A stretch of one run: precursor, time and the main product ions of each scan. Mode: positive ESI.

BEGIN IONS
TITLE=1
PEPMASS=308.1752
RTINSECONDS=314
101.0597 17
134.0597 100
135.0646 21
165.0959 11
181.0610 15
185.0161 30
187.0961 23
189.0789 13
203.0179 13
214.0258 10
244.0949 25
245.1425 16
261.0623 34
308.1707 84
END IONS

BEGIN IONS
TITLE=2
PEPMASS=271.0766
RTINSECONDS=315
156.9968 18
165.0488 17
207.9330 20
233.0361 100
242.0430 76
251.0159 23
251.0430 75
252.0387 26
252.0617 17
254.0514 22
257.0748 28
258.0568 17
259.0504 17
260.0787 25
END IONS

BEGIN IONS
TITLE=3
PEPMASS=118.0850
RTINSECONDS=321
113.9655 6
118.0832 100
END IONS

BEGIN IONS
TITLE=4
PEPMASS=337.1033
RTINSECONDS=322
82.9442 10
179.0690 8
217.0349 9
242.9324 13
259.9030 8
274.8938 10
278.9050 9
294.9156 22
309.8973 10
311.8983 9
312.9005 12
315.9214 12
330.9128 8
337.0997 100
END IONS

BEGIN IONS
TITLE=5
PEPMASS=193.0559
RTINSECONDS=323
76.9702 26
153.8427 32
155.0661 35
161.0368 31
162.0269 32
168.9408 30
169.1959 33
170.0428 89
170.9693 28
171.0523 31
179.0452 100
183.0744 32
184.0486 48
191.0538 31
END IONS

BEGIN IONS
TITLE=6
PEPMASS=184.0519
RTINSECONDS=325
85.0626 25
98.9694 26
141.9592 31
142.9837 45
156.1350 35
157.9724 25
159.9688 30
161.0405 31
170.0442 100
172.9447 23
174.0559 23
177.9700 20
182.0532 34
184.0495 22
END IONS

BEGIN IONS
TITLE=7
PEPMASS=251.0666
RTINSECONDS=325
93.0503 78
118.0249 88
153.0253 56
175.0429 94
201.9270 56
201.9973 100
215.9555 63
217.9523 84
226.9490 50
229.9936 88
234.9517 63
245.0473 59
END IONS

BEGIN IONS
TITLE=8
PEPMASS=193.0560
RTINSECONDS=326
124.0298 15
133.0361 17
149.1306 17
161.0330 63
163.0750 15
168.0581 16
168.9092 15
170.0160 38
170.0385 100
170.1723 21
171.0406 24
179.0616 16
184.0381 20
193.0534 61
END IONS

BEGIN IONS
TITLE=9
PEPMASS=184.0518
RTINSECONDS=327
129.0179 11
131.9691 11
133.0407 10
141.9638 20
142.9843 17
151.0645 14
152.0305 16
152.9519 11
161.0342 68
161.0929 13
162.0325 13
170.0395 100
172.9690 10
182.0589 18
END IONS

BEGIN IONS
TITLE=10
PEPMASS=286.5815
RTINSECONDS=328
175.0370 20
185.0596 7
211.0715 14
229.0827 13
231.0358 7
235.0483 9
257.0634 8
260.1710 8
262.9495 8
266.0677 56
273.0710 9
275.0757 100
279.0501 9
285.0450 14
END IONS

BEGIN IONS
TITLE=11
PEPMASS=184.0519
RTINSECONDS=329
106.0229 12
120.9765 12
129.0717 15
133.0412 18
150.0449 11
159.9684 29
161.0379 66
161.1473 14
162.0334 15
170.0397 100
171.0113 12
174.9855 12
179.0445 26
182.0500 28
END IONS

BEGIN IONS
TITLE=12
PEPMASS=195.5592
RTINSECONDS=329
133.0376 11
135.0360 14
152.0308 11
161.0344 87
170.0398 100
173.0434 20
174.9719 35
179.0458 42
182.0468 11
184.0337 9
184.0541 16
188.0278 9
191.9457 9
193.0547 57
END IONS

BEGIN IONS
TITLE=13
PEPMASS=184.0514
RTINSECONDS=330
97.9668 56
113.9636 31
123.1082 25
133.9766 56
141.9576 66
142.9840 27
159.9674 92
161.0330 86
170.0401 60
172.9640 100
173.0472 38
179.0468 69
181.0103 33
182.0505 65
END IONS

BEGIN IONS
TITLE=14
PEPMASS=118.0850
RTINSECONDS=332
105.5156 11
115.5023 11
118.0845 100
END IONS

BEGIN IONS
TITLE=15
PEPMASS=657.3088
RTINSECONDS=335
227.0848 4
266.7948 2
267.1182 3
375.0001 2
389.8698 2
401.0477 2
413.1768 17
414.1759 5
448.8021 2
453.2084 5
454.2066 2
491.3575 2
525.1891 2
657.3062 100
END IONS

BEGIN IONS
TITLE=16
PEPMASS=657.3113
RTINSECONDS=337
169.0853 4
187.0948 2
227.0897 5
245.1389 2
246.1423 2
247.1376 2
267.1271 2
395.1685 2
413.1775 14
453.2110 8
454.2041 2
454.2359 2
564.7840 2
657.3091 100
END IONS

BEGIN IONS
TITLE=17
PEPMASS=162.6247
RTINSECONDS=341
118.0269 55
133.9793 61
144.0994 100
147.0946 55
149.1063 55
156.9886 45
159.0618 61
END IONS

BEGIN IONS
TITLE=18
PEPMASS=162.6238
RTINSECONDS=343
98.9873 56
99.0416 77
116.9355 100
136.0303 87
138.0993 74
END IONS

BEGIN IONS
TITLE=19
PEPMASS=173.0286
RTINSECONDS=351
74.9283 12
84.9552 9
105.0429 7
117.9514 10
121.0278 8
122.0206 11
132.0044 31
140.0343 20
149.9397 10
150.0134 100
156.1353 8
161.0116 12
165.9973 7
170.0120 9
END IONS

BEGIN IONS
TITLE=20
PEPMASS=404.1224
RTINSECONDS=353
231.0917 11
258.0845 11
277.0616 14
288.1421 17
320.8740 14
326.8711 13
329.0777 35
334.8541 11
344.0942 38
359.8754 20
362.9851 16
372.0953 100
373.1012 46
374.0963 15
END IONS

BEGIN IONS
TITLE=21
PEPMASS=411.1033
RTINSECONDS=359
249.0741 6
350.8698 6
355.0659 6
368.8914 15
370.8912 8
371.8862 8
381.0560 7
388.4771 6
388.8836 13
396.4262 7
405.1151 7
406.8982 13
409.2038 6
411.0999 100
END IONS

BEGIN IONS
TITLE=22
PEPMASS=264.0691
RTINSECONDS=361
137.8226 36
147.0585 31
194.9292 36
205.0179 36
210.9846 35
224.7785 35
226.0292 100
229.0844 32
234.0431 36
235.0353 69
239.2769 33
241.0519 40
251.0385 36
253.0652 49
END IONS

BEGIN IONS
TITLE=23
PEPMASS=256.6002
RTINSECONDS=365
135.0794 81
136.0850 42
169.0513 33
178.0544 86
199.0699 40
205.0438 47
217.0538 100
229.0485 58
231.0638 45
236.0839 74
244.0731 48
245.0889 55
252.9480 41
254.0966 78
END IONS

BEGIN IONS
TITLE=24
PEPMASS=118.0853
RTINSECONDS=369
113.0614 7
118.0859 100
END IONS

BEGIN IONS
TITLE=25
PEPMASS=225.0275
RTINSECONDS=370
123.1182 9
141.0137 100
141.9563 8
148.0282 8
159.9644 9
160.9900 9
174.9849 11
193.0367 9
202.0108 43
204.1117 9
211.0187 65
212.0179 13
214.0153 14
218.0209 8
END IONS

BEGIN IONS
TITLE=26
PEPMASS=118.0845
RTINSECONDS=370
113.0336 12
115.9787 10
118.0856 100
END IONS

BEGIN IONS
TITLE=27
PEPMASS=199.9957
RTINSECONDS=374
91.0562 8
122.9481 11
140.9574 11
155.9825 19
157.9896 11
158.9648 13
159.1159 11
159.1380 8
174.9715 9
176.0132 11
176.9795 34
178.9961 8
180.0791 13
199.9966 100
END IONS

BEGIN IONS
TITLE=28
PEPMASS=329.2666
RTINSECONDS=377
97.0644 11
109.0977 12
121.0992 12
223.9295 9
227.0760 9
237.2178 17
259.0546 8
274.2433 8
277.1266 10
286.1114 14
295.0533 9
295.8949 8
327.1552 43
329.2653 100
END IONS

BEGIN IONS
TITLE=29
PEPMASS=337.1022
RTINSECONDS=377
103.0728 18
250.9554 11
266.9009 8
294.9420 10
297.9221 14
299.8714 10
307.9136 17
308.9081 30
312.9320 17
314.0872 11
314.9095 9
320.8546 9
326.9202 11
337.1031 100
END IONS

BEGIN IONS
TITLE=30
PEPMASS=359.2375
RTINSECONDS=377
133.0702 5
158.9944 4
207.9692 4
235.1435 4
254.9208 4
281.9236 4
287.8694 4
312.8986 4
327.9090 5
338.9065 5
342.1501 4
351.9248 5
357.1746 5
359.2369 100
END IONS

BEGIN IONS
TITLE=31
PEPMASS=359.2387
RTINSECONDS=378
84.9607 10
115.0056 11
156.0418 12
206.8860 10
253.0491 10
263.0770 14
288.8917 18
290.8982 17
297.0922 10
306.2202 10
308.9076 10
330.8871 12
335.0578 10
359.2398 100
END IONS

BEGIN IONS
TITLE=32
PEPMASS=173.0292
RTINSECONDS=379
88.0111 10
130.0368 8
130.0538 10
130.8891 17
130.9662 8
132.0047 18
133.0085 4
150.0127 100
168.0202 10
170.0461 17
END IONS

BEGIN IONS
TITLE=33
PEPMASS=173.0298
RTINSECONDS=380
130.0576 10
130.9645 9
131.0247 7
144.1042 9
150.0133 100
150.0594 14
156.9597 10
161.0254 8
167.9302 8
END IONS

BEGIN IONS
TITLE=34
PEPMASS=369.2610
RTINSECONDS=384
203.1198 7
219.0575 7
251.1412 7
259.0843 6
262.9255 7
266.8507 9
309.8770 8
310.9225 6
314.8907 8
320.9383 7
338.8668 7
344.3821 8
344.9397 15
369.2633 100
END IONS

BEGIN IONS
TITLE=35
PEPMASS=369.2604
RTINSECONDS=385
98.9795 11
116.9761 13
202.9591 19
211.9684 20
250.9461 12
292.0862 13
292.2301 11
306.8220 13
327.1637 20
328.8805 13
329.8894 16
344.3855 14
356.6721 11
369.2629 100
END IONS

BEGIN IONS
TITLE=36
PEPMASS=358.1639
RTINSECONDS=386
79.0470 11
159.0343 10
173.0664 10
229.0924 13
269.9213 10
277.1376 15
293.0498 15
298.0576 10
303.8914 10
311.0620 14
319.8688 13
321.8906 14
326.1371 11
358.1601 100
END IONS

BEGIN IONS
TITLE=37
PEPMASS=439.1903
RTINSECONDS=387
329.8882 8
335.1516 18
342.3887 13
343.0765 9
347.1346 13
349.8998 8
369.8647 9
376.1898 13
382.4218 9
409.3741 15
436.8454 16
437.1897 31
437.2378 12
439.1877 100
END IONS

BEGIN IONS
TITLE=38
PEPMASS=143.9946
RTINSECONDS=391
84.9586 52
117.9766 8
120.9778 9
122.0181 100
125.9860 13
133.9751 12
END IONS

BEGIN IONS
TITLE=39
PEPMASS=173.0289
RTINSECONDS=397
88.0102 11
104.0059 11
132.0027 30
132.8867 7
150.0121 100
150.9880 13
151.9283 14
153.9574 10
168.9149 10
END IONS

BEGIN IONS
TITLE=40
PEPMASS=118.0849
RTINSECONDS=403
117.2149 4
118.0679 21
118.0861 100
118.1191 7
END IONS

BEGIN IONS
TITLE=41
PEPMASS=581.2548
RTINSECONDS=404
359.3295 9
371.8142 9
395.1852 9
396.1688 10
409.4973 10
412.7332 10
414.8663 9
456.9536 10
457.2558 13
462.9128 13
478.0783 12
528.7627 10
545.0791 10
581.2631 100
END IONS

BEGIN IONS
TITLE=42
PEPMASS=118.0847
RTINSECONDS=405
78.9845 10
99.9457 11
118.0840 100
END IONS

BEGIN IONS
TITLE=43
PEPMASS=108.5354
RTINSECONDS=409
86.0249 39
87.0030 100
90.9460 15
96.0079 18
END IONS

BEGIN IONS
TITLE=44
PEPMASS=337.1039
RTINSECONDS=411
140.9417 8
143.9962 15
222.8871 9
234.8607 9
246.9333 9
256.1236 14
274.2524 15
303.9262 13
313.8806 9
313.9064 9
315.8482 13
330.3764 11
335.1262 9
337.1006 100
END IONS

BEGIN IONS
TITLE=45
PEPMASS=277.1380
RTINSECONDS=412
97.0705 8
99.9858 14
147.0308 9
149.0121 21
156.0360 47
167.0265 10
192.9631 7
217.0331 8
234.9019 8
234.9661 9
252.9554 9
253.0072 9
266.9503 9
277.1395 100
END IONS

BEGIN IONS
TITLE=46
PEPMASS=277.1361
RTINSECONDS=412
84.9578 5
130.9991 7
149.0147 16
156.0341 16
201.7741 5
203.0256 6
206.9919 4
212.9210 4
221.0301 6
223.0515 4
229.9924 13
234.9481 17
243.0659 4
277.1373 100
END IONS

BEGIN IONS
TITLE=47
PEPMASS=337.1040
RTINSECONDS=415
147.1174 8
237.8788 8
249.9003 8
249.9436 12
252.9011 10
257.8856 11
294.0005 11
307.9615 11
308.8967 8
309.8810 11
312.9303 27
320.9001 8
335.3105 9
337.1031 100
END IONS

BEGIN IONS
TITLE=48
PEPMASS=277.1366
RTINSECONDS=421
147.1195 6
149.0129 6
157.0344 5
170.9889 5
173.0060 6
189.8613 7
196.1093 10
234.9508 13
248.0020 12
252.9042 9
252.9590 6
254.9580 6
257.9779 8
277.1381 100
END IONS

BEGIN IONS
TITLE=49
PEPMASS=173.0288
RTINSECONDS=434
84.9572 11
99.9873 6
104.0034 12
130.0064 10
131.9999 16
133.9148 11
143.9932 10
145.1026 14
150.0117 100
150.1125 7
161.0621 10
167.9412 8
168.1682 8
END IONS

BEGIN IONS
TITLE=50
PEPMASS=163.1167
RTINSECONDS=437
84.9593 4
120.0398 7
121.0751 5
121.0889 5
135.0818 4
140.0276 3
141.0855 6
142.9483 5
142.9845 11
143.9936 3
144.9198 7
149.0585 5
149.0957 10
163.1161 100
END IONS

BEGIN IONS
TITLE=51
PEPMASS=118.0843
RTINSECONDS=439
78.9787 9
94.9277 9
118.0858 100
END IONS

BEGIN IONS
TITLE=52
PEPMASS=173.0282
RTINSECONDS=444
84.9595 9
102.0973 13
104.0029 8
124.0210 6
130.9833 6
132.0031 13
148.0336 10
150.0119 100
151.0129 6
153.1761 7
167.9500 7
170.0401 9
END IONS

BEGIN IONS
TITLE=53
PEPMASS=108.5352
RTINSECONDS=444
88.9545 5
97.5144 43
98.5116 100
END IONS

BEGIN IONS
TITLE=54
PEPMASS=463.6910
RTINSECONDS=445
84.0440 10
130.0469 46
163.1397 8
211.0695 8
228.0677 11
243.0423 15
252.1043 10
297.1689 9
329.8794 9
369.9353 10
388.1643 11
417.8387 9
455.1805 9
463.6897 100
END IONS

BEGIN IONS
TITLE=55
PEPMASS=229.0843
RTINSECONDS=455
114.9725 4
131.0461 5
155.0798 5
165.0737 5
169.9429 6
175.0370 10
187.0339 4
197.0617 8
201.0511 7
206.0343 6
214.0586 6
218.9442 7
227.0482 7
229.0831 100
END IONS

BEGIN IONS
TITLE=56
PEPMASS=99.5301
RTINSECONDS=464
88.0224 100
89.0024 50
96.0092 50
98.0044 53
END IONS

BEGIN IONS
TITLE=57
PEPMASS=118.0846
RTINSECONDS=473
100.0993 7
118.0846 100
END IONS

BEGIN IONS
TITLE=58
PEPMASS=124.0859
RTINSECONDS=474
84.9602 18
102.9696 8
109.0350 8
120.9800 5
124.0847 100
END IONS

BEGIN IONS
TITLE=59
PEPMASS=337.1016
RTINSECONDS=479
270.9164 9
274.1151 9
277.7924 10
292.8649 9
294.9061 8
300.9137 8
308.2407 9
308.9041 32
310.8714 14
316.0956 31
319.2334 10
325.8627 10
327.8784 9
337.1044 100
END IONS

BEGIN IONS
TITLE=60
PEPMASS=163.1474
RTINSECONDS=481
81.0655 6
95.0865 5
107.0828 55
108.0870 6
136.0856 9
137.0939 5
163.1459 100
END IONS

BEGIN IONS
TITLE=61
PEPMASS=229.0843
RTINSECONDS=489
114.9710 86
163.9633 71
171.0429 74
175.0363 100
181.9490 62
185.0545 55
187.0332 83
187.0670 55
187.9921 71
190.9619 55
191.9376 69
194.0453 57
204.9491 55
213.0593 71
END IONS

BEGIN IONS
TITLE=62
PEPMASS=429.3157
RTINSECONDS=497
90.9771 74
145.0363 72
238.0829 54
272.8219 63
303.8403 61
306.9001 54
336.8694 61
360.4214 78
368.8612 67
375.3722 54
376.0717 54
383.9282 54
388.8696 100
419.8210 63
END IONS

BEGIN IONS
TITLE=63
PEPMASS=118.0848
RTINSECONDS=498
103.0275 8
118.0854 100
END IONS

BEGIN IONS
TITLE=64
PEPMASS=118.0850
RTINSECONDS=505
108.0125 7
112.9531 5
118.0868 100
END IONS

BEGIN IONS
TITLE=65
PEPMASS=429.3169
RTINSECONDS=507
169.0294 9
315.8050 8
329.8677 8
330.8811 14
332.0362 8
334.9834 9
361.4014 10
362.8726 8
368.8761 10
377.8839 11
395.2208 10
397.8584 12
399.3583 10
429.3151 100
END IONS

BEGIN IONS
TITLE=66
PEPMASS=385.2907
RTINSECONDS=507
213.9188 6
241.9002 6
252.9108 6
289.9192 7
299.9101 7
335.8541 7
338.8733 10
339.0292 5
346.2184 6
352.8163 6
357.0252 6
365.0040 7
365.8159 7
385.2908 100
END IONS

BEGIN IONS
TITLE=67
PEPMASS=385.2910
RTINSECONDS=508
242.9473 8
278.8544 8
314.8661 7
319.1287 8
320.0087 15
325.8773 7
332.1271 8
344.8491 9
344.9897 7
345.9159 7
352.9979 7
360.9209 7
374.0964 8
385.2881 100
END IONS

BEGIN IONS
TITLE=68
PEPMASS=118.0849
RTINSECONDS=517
94.9397 10
98.9824 9
100.1053 10
118.0843 100
END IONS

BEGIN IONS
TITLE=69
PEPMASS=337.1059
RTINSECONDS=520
107.9543 7
125.0023 8
139.0708 9
236.0472 9
281.3513 9
285.9600 7
298.8925 9
303.3727 9
308.9091 14
312.9245 12
318.0971 8
325.3975 9
328.9236 8
337.1056 100
END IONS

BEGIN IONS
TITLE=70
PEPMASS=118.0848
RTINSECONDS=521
76.9332 5
97.0080 11
108.0381 3
118.0838 100
END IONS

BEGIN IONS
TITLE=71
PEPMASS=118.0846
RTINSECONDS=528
94.9376 4
96.9925 6
118.0836 100
END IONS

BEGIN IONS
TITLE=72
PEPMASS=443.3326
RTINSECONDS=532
82.0253 8
127.0789 9
326.8276 7
361.0750 7
364.8653 7
377.3516 9
381.8695 7
383.4042 7
403.1448 9
404.8468 8
407.4776 8
409.0222 7
411.1243 10
443.3334 100
END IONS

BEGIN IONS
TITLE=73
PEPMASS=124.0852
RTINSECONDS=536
84.9563 22
113.9614 8
124.0859 100
END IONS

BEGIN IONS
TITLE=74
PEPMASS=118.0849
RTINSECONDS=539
76.9263 3
94.9400 3
118.0846 100
END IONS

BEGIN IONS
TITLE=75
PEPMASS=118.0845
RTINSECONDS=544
94.9431 4
98.9836 3
118.0855 100
END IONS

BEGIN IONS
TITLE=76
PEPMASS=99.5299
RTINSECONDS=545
79.0171 44
87.0016 86
97.0080 100
END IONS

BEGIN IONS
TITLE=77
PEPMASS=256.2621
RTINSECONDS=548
83.0485 4
103.0832 6
190.9729 6
206.9180 5
208.8713 4
216.9163 6
217.0874 7
229.0488 5
231.9297 8
234.9428 5
243.9338 5
251.9064 8
252.9405 5
256.2604 100
END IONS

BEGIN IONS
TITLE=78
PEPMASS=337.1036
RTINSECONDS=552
163.0724 8
194.9432 10
243.9475 10
248.9393 8
251.8923 8
270.9167 9
273.0673 7
276.9131 6
281.1165 8
288.9193 12
290.9039 9
300.8629 9
323.8055 11
337.1016 100
END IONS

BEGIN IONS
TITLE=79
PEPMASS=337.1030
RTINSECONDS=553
186.9185 6
200.1013 8
229.9204 10
253.0786 7
258.9283 10
266.9410 10
290.9355 10
294.0796 11
299.9111 14
308.2472 11
308.9056 7
323.1108 13
335.1267 7
337.1014 100
END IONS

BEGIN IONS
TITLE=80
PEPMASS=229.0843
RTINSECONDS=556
113.0393 10
175.0231 9
187.0413 25
187.9355 15
189.0376 8
195.1367 10
203.1329 8
204.9397 12
207.9680 9
209.9509 11
214.0550 15
217.1518 11
224.9239 8
229.0808 100
END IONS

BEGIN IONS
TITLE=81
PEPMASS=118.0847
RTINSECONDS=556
76.0364 6
94.9465 8
118.0844 100
END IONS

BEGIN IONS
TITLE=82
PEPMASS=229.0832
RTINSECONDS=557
159.0439 98
159.0710 71
168.1059 78
175.0358 81
176.0453 63
180.9792 63
181.9517 81
183.0745 100
185.0625 68
186.9489 76
187.0666 71
187.9820 76
200.9721 66
223.1464 63
END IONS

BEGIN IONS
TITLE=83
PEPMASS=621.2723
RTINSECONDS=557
270.9891 6
433.2137 5
434.2024 6
435.3575 6
447.2053 9
468.4442 5
474.2033 10
481.9727 5
519.2305 6
520.2501 6
547.2275 10
593.2740 11
594.2813 8
621.2682 100
END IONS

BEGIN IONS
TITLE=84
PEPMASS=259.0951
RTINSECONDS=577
141.0779 8
198.9179 9
199.0244 8
205.0455 10
217.0455 12
217.0826 12
226.0485 9
227.0696 22
229.0471 17
234.9295 24
235.9379 10
243.0645 9
252.9516 21
259.0927 100
END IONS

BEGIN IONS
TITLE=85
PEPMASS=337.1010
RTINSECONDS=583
84.9585 11
152.8604 8
221.0396 11
230.8571 9
289.9441 16
290.9054 11
292.8307 9
292.8942 8
293.2811 10
296.3391 8
311.9522 11
314.8656 10
331.2238 10
337.1004 100
END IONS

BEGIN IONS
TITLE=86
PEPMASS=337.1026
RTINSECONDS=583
139.1110 10
226.0940 15
233.0235 12
245.9111 14
255.8614 17
274.8822 9
279.9599 11
293.9692 11
304.7736 11
314.8919 11
314.9280 12
317.9380 9
321.8876 14
337.1023 100
END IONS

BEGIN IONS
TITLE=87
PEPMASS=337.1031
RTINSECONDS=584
144.0818 11
245.9129 10
248.9444 12
271.1151 9
288.9066 12
298.9115 13
308.8975 22
310.9017 11
312.8877 10
314.3860 11
319.0574 10
320.8890 19
331.3936 11
337.1041 100
END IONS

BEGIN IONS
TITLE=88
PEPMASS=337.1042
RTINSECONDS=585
133.0620 10
170.0585 10
217.0554 11
223.9617 8
273.9173 8
276.8730 10
288.8850 14
291.8885 10
297.8973 10
308.9027 14
312.3792 12
328.3665 8
335.1719 13
337.1027 100
END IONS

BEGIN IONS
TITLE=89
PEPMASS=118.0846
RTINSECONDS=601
90.9469 6
118.0853 100
END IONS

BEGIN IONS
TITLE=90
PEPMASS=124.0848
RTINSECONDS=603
84.0483 4
84.9671 4
99.0230 3
118.0404 4
124.0847 100
END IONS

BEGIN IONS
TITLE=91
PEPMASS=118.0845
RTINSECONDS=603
90.0026 3
97.0089 6
101.9374 9
118.0857 100
END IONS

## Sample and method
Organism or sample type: Citrus sinensis
Instrument: maXis 4G
Preparation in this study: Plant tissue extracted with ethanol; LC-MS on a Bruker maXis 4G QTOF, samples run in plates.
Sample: material: Roots; genotype: rootstock: Cleopatra Mandarin; strain: Temple; hlb disease rating: 4
Study: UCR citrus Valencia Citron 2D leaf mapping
